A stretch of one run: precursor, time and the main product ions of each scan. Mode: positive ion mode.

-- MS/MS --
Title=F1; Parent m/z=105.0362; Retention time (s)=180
77.0427/100
51.0238/60
42.0037/20
50.0170/20
53.0401/20
61.0831/20
42.9748/17
43.9764/17
45.0462/17
45.9658/17
46.9631/17
57.9126/17
58.0645/17
60.0844/17
60.9360/17
74.0744/17
75.0220/17
78.8742/17

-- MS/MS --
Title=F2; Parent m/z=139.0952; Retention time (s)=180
93.0478/100
121.0430/42
66.0343/32
51.0028/11
68.0271/11
70.0672/11
74.0683/11
77.0390/11
95.0279/11
110.0692/11
111.0948/11
123.0957/11
126.0540/11
40.0416/9
42.0320/9
44.0016/9
46.0173/9
55.0307/9

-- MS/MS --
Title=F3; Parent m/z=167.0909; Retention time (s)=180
110.0692/100
82.0712/32
122.0625/24
150.0589/22
67.0570/13
94.0686/13
109.0791/13
121.0770/13
58.0699/9
66.0378/9
77.0427/9
78.0315/9
80.0506/9
81.0457/9
84.9971/9
95.0430/9
106.0547/9
113.0034/9

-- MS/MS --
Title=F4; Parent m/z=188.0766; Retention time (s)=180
74.9332/100
83.0750/75
110.0677/75
118.0712/75
143.0784/75
76.9305/50
111.0741/50
113.0721/50
115.0564/50
144.0821/50
170.0733/50
44.9068/25
45.9725/25
51.9860/25
59.0755/25
82.0725/25
84.0900/25
91.0576/25

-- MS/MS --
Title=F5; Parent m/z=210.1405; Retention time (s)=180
74.9332/100
106.0895/74
88.0758/44
115.9611/25
45.0359/19
57.0368/19
118.0895/19
44.0510/13
70.0707/13
91.9610/13
53.0462/6
59.0518/6
62.0634/6
64.9777/6
100.0773/6
110.1090/6
111.0696/6
152.9216/6

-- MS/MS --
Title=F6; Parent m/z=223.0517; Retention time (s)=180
65.9670/100
74.9332/100
98.9767/100
121.0322/100
149.0277/100
45.0359/50
67.9854/50
73.0234/50
96.0830/50
99.9789/50
103.0600/50
107.0528/50
120.0894/50
136.0298/50
144.0821/50
159.9575/50
163.0849/50
165.0687/50

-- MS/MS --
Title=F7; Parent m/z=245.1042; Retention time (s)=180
85.0101/100
113.0363/73
116.0731/58
70.0684/44
102.0425/44
110.0662/44
82.0725/29
114.0381/29
142.0398/29
156.0500/29
44.0473/15
71.0162/15
86.1020/15
92.9556/15
100.0154/15
117.0715/15
117.8697/15
122.9601/15

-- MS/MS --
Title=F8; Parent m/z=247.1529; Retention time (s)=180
146.0626/100
144.0872/36
188.0766/34
136.0691/23
60.0833/17
98.0630/13
118.0727/13
143.0818/10
170.0659/10
91.0590/7
102.0396/7
127.0595/7
142.0666/7
41.0294/3
44.0482/3
86.0577/3
87.0081/3
95.0759/3

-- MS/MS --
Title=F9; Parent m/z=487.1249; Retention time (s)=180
185.0419/100
384.0826/100
99.0578/67
118.0697/67
146.0677/67
311.0803/67
339.0781/67
473.5362/67
46.9207/33
127.1102/33
151.0694/33
155.0334/33
189.0242/33
213.0137/33
258.0708/33
271.8918/33
300.2062/33
331.7429/33

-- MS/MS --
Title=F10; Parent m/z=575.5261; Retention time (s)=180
575.5273/100
265.2611/10
95.0869/8
237.2352/8
67.0558/6
69.0709/5
81.0723/5
83.0878/5
109.1041/5
123.1207/5
135.1167/5
247.2505/5
97.1037/3
99.0816/3
107.0877/3
111.1141/3
121.1049/3
219.2157/3

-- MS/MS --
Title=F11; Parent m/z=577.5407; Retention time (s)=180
577.5385/100
575.5273/38
95.0869/15
265.2657/10
71.0873/8
85.1047/8
109.1011/8
121.1064/8
67.0547/5
81.0735/5
83.0865/5
97.1079/5
149.1358/5
151.1523/5
237.2309/5
55.0547/3
69.0720/3
79.9512/3

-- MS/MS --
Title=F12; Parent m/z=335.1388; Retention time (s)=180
84.0487/100
98.0616/33
102.0580/33
104.0568/33
144.0770/33
155.8165/33
157.9128/33
162.0312/33
299.2450/33
313.3373/33
325.1816/33
216.7485/29
218.9680/29
220.7497/29
221.2720/29
222.0943/29
223.9686/29
225.2766/29

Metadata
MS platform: ABI Sciex 6600 TripleTOF
Preparation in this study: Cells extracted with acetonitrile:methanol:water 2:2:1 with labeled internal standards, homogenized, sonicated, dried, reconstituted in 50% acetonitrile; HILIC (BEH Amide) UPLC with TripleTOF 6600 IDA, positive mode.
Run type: pooled QC
Sample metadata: treatment: quality control; chromatography: Reversed phase; ACQUITY UPLC BEH Amide (100 x 2.1mm,1.7um); material: Breast cancer cells
Dataset: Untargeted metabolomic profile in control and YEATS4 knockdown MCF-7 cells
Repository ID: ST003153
